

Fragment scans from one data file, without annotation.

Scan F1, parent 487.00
67.0000:7 68.0000:5 69.0000:30 70.0000:16 71.0000:100 72.0000:5 82.0000:6 83.0000:20 84.0000:8 85.0000:59 97.0000:16 98.0000:5 99.0000:22 111.0000:8 113.0000:13 127.0000:8 141.0000:5

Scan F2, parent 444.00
67.0000:7 68.0000:5 69.0000:30 70.0000:16 71.0000:100 72.0000:5 82.0000:6 83.0000:21 84.0000:8 85.0000:59 96.0000:4 97.0000:16 98.0000:5 99.0000:22 111.0000:8 113.0000:13 125.0000:4 127.0000:8 141.0000:5

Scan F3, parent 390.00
67.0000:7 68.0000:5 69.0000:30 70.0000:16 71.0000:100 72.0000:5 82.0000:7 83.0000:21 84.0000:8 85.0000:58 97.0000:17 98.0000:5 99.0000:22 111.0000:8 113.0000:13 125.0000:4 127.0000:8 141.0000:5

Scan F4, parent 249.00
67.0000:5 69.0000:16 70.0000:20 71.0000:100 72.0000:5 83.0000:7 84.0000:10 85.0000:53 97.0000:4 98.0000:7 99.0000:14 112.0000:5 113.0000:6 127.0000:4

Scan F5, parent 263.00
67.0000:5 69.0000:17 70.0000:19 71.0000:100 72.0000:5 83.0000:8 84.0000:9 85.0000:55 97.0000:5 98.0000:7 99.0000:16 112.0000:5 113.0000:7 127.0000:4

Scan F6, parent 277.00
67.0000:5 69.0000:18 70.0000:18 71.0000:100 72.0000:5 83.0000:9 84.0000:9 85.0000:56 97.0000:6 98.0000:6 99.0000:18 112.0000:5 113.0000:9 127.0000:5

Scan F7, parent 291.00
67.0000:6 69.0000:19 70.0000:18 71.0000:100 72.0000:5 83.0000:10 84.0000:9 85.0000:57 97.0000:6 98.0000:6 99.0000:19 112.0000:4 113.0000:10 127.0000:6

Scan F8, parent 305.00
67.0000:6 69.0000:20 70.0000:17 71.0000:100 72.0000:5 82.0000:4 83.0000:11 84.0000:9 85.0000:58 97.0000:7 98.0000:6 99.0000:20 112.0000:4 113.0000:11 127.0000:6

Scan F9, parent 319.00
67.0000:6 69.0000:21 70.0000:17 71.0000:100 72.0000:5 82.0000:4 83.0000:11 84.0000:8 85.0000:59 97.0000:8 98.0000:6 99.0000:21 112.0000:4 113.0000:12 127.0000:7 141.0000:4

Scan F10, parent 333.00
67.0000:6 69.0000:22 70.0000:17 71.0000:100 72.0000:5 82.0000:4 83.0000:12 84.0000:8 85.0000:59 97.0000:9 98.0000:6 99.0000:22 111.0000:4 112.0000:4 113.0000:12 127.0000:7 141.0000:5
